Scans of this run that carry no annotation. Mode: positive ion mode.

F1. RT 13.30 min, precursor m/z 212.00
67.054 = 0.685
81.069 = 0.810
91.054 = 0.660
91.056 = 0.632
95.085 = 0.648
105.069 = 0.646
115.055 = 0.685
119.086 = 0.837
128.062 = 1.000
129.069 = 0.774

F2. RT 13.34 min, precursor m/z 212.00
55.054 = 0.706
67.054 = 0.731
81.069 = 0.562
91.053 = 0.909
91.055 = 0.604
95.086 = 0.489
105.068 = 0.510
128.061 = 0.724
129.067 = 0.491
129.070 = 1.000

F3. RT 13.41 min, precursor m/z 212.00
55.055 = 0.439
67.054 = 0.434
77.038 = 0.452
81.069 = 0.441
93.070 = 0.434
128.060 = 0.485
128.062 = 0.684
129.070 = 1.000
207.032 = 0.781
207.035 = 0.435

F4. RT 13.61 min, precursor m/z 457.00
107.085 = 0.647
109.100 = 0.747
119.083 = 0.641
119.086 = 0.639
121.102 = 1.000
133.101 = 0.778
145.100 = 0.718
159.116 = 0.649
159.118 = 0.780
451.279 = 0.668

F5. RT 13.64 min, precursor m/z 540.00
121.100 = 0.598
509.256 = 0.652
509.273 = 0.977
509.277 = 0.600
511.264 = 0.503
513.280 = 0.610
513.287 = 1.000
519.269 = 0.548
527.299 = 0.631
537.269 = 0.491

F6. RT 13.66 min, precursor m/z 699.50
675.152 = 0.531
675.158 = 0.816
675.166 = 1.000
675.171 = 0.560
675.309 = 0.282
676.163 = 0.355
676.168 = 0.277
679.306 = 0.303
687.343 = 0.313
695.341 = 0.308

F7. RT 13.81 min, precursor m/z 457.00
119.087 = 0.623
121.100 = 0.643
121.102 = 0.819
133.100 = 0.986
133.102 = 0.629
135.115 = 1.000
161.096 = 0.609
171.116 = 0.573
175.148 = 0.653
455.311 = 0.684

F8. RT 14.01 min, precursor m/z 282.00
57.069 = 0.532
95.085 = 0.476
119.085 = 1.000
121.100 = 0.676
121.102 = 0.503
131.085 = 0.604
133.101 = 0.491
149.022 = 0.611
149.023 = 0.584
149.024 = 0.497

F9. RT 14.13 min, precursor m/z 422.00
109.101 = 1.000
119.085 = 0.603
121.100 = 0.684
121.102 = 0.601
133.100 = 0.650
147.116 = 0.569
147.117 = 0.563
173.131 = 0.643
411.254 = 0.622
413.272 = 0.589

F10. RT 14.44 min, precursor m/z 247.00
67.054 = 0.817
67.055 = 0.479
69.069 = 0.460
81.070 = 0.640
95.085 = 0.668
98.984 = 1.000
105.069 = 0.569
107.085 = 0.451
119.085 = 0.589
145.100 = 0.453

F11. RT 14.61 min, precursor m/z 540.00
124.074 = 0.360
184.071 = 0.334
184.075 = 0.361
311.259 = 0.405
511.336 = 1.000
511.341 = 0.935
511.350 = 0.580
515.257 = 0.361
520.361 = 0.445
520.365 = 0.501

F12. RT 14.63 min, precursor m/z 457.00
121.100 = 0.809
147.115 = 0.742
147.116 = 0.710
149.095 = 1.000
159.117 = 0.771
161.096 = 0.729
453.332 = 0.895
453.335 = 0.694
453.339 = 0.860
453.341 = 0.844

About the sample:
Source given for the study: Water
Sample: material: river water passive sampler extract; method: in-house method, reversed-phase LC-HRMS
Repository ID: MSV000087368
